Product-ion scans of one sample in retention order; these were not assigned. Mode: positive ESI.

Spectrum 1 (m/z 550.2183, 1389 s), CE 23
masses: [125.1479,202.0656,202.0890,260.9264,371.3175,437.3435]
heights: [49,83,100,55,50,52]

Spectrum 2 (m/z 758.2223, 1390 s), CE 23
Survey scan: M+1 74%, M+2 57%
masses: [80.9478,149.0452,167.0558,221.0839,225.0434,239.0957,263.2778,281.0508,285.0078,295.1018,299.0617,341.0197,355.0700,359.0286,369.1214,380.3838,415.0369,420.1151,429.0887,503.1072,600.8729,758.2238]
heights: [7,11,10,10,9,21,5,30,5,10,100,11,40,39,7,6,50,5,70,56,5,9]

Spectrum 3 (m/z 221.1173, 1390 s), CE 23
masses: [73.9169,90.9768,153.9036,174.7852,210.7579,221.1170]
heights: [8,36,7,8,7,100]

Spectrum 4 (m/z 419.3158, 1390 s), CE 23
masses: [181.9660,195.1849,350.8923,377.4424]
heights: [66,76,100,81]

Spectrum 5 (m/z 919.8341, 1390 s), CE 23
masses: [271.7271,276.8892,365.6680,514.4914]
heights: [88,85,91,100]

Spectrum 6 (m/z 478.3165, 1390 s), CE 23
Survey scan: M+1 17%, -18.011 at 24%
masses: [53.0554,58.9032,114.1521,125.1136,206.9098,255.7327,257.2412,274.9263,281.8615,286.8938]
heights: [82,75,83,80,82,81,71,87,80,100]

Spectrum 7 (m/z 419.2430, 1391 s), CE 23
masses: [53.4549,56.2473,73.9462,80.5557,166.6797,185.1154,256.5916,350.8926]
heights: [92,99,85,80,87,93,100,92]

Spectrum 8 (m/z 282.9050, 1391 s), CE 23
masses: [51.0496,103.0007,123.0422,169.0231,177.1434,185.8387]
heights: [89,82,78,95,96,100]

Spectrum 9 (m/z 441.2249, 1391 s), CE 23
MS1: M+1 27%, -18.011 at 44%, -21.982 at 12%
masses: [55.8961,69.9178,93.9342,141.0114,210.1601,216.9817,219.1000,351.9004,404.1606,441.2245]
heights: [4,4,5,4,4,4,5,4,5,100]

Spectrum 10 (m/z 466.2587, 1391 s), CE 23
masses: [124.9745,202.0656,206.7704,302.2569,343.9370,459.6840]
heights: [58,100,52,56,54,53]

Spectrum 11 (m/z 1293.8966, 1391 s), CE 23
masses: [450.9867,478.0951,487.7273,516.2938,526.5518,812.8168,1104.0275]
heights: [82,98,81,80,78,96,100]

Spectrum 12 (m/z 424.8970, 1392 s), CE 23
masses: [70.0713,117.9751,143.0262,356.8497]
heights: [74,68,63,100]

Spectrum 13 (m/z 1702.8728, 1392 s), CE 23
masses: [192.7159,233.4460,279.1340,545.4108,651.5313,693.8279,709.7592,714.1131,1141.8069,1165.7560]
heights: [76,89,96,79,74,81,83,81,99,100]

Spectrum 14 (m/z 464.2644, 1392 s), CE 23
masses: [52.9362,55.9703,149.1777,163.9027]
heights: [88,97,100,99]

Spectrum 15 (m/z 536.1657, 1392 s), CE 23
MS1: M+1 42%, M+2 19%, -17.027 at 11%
masses: [58.9823,87.9399,246.9098,281.0502,299.0614,359.0285]
heights: [20,22,21,30,100,29]

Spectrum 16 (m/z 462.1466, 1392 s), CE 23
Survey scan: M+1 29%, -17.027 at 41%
masses: [77.0837,201.9029,240.1933,356.4401,416.7307,437.8544]
heights: [80,80,81,96,100,96]

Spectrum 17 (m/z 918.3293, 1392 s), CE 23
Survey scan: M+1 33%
masses: [112.9600,155.1091,183.0599,300.9884,476.6690,605.5643,641.1329]
heights: [100,87,82,93,92,97,87]

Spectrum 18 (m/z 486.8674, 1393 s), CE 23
masses: [61.6154,63.4295,68.0799,85.2957,88.6881,221.1345,262.8936]
heights: [86,85,78,78,79,100,84]

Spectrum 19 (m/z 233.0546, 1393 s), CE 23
masses: [50.0864,51.5893,65.4698,76.5116,148.6584,153.5610,173.8551,195.4991,233.0543]
heights: [18,20,18,18,18,19,17,16,100]

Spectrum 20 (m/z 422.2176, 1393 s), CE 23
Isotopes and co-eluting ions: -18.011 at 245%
masses: [66.9316,82.8665,89.1245,107.8463,187.8134,356.8828,382.7821]
heights: [76,77,100,82,76,77,91]

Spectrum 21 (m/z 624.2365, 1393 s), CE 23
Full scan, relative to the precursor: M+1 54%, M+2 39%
masses: [88.9784,111.9135,202.0658,329.9075,362.0467]
heights: [67,67,100,61,66]

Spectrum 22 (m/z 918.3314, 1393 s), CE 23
masses: [164.8068,186.8974,277.0135,365.1354,396.2990,399.0263,558.4559,640.1985]
heights: [81,79,91,96,88,89,91,100]

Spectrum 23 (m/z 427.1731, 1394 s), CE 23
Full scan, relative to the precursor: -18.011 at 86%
masses: [103.1087,113.0630,202.0656,369.2544,427.1727]
heights: [16,15,25,15,100]

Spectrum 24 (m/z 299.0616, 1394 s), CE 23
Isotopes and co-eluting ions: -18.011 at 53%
masses: [63.8206,69.6016,78.5282,93.4328,117.3720,157.3229,180.6616,202.0657,242.6023]
heights: [50,58,58,57,53,52,52,100,54]

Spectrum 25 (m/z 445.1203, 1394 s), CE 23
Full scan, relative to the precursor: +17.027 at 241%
masses: [58.0161,91.8909,98.1076,136.0882,202.2019,309.7199,359.0279,389.1906]
heights: [56,53,47,55,54,49,100,48]

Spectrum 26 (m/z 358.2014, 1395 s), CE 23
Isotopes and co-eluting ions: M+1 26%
masses: [99.0067,122.9238,124.1452,137.8514,332.6667]
heights: [93,80,100,94,95]

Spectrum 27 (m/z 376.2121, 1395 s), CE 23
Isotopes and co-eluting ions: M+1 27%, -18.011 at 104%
masses: [62.9275,79.8939,97.1077,143.1438,153.1794,160.0554,259.0838]
heights: [83,100,77,93,92,74,81]

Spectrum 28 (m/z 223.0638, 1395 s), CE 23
masses: [58.0718,197.0961,223.0632]
heights: [20,21,100]

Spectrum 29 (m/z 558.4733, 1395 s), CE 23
masses: [63.8957,147.9179,354.0975,510.3881]
heights: [80,100,85,83]

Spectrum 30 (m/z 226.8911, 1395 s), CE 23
masses: [83.0600,108.8922,113.1281,155.9058,226.8904]
heights: [80,87,78,76,100]

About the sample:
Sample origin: Homo sapiens
Instrument: Thermo Orbitrap Exploris 240
Study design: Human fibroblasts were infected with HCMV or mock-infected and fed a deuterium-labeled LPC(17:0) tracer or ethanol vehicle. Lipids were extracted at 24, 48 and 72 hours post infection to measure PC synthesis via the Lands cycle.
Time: 48 hours post infection
Strain: HFF-hTERT fibroblasts
Material: cultured fibroblast cells
Treatment: HCMV infection (TB40/E-GFP)
Dataset: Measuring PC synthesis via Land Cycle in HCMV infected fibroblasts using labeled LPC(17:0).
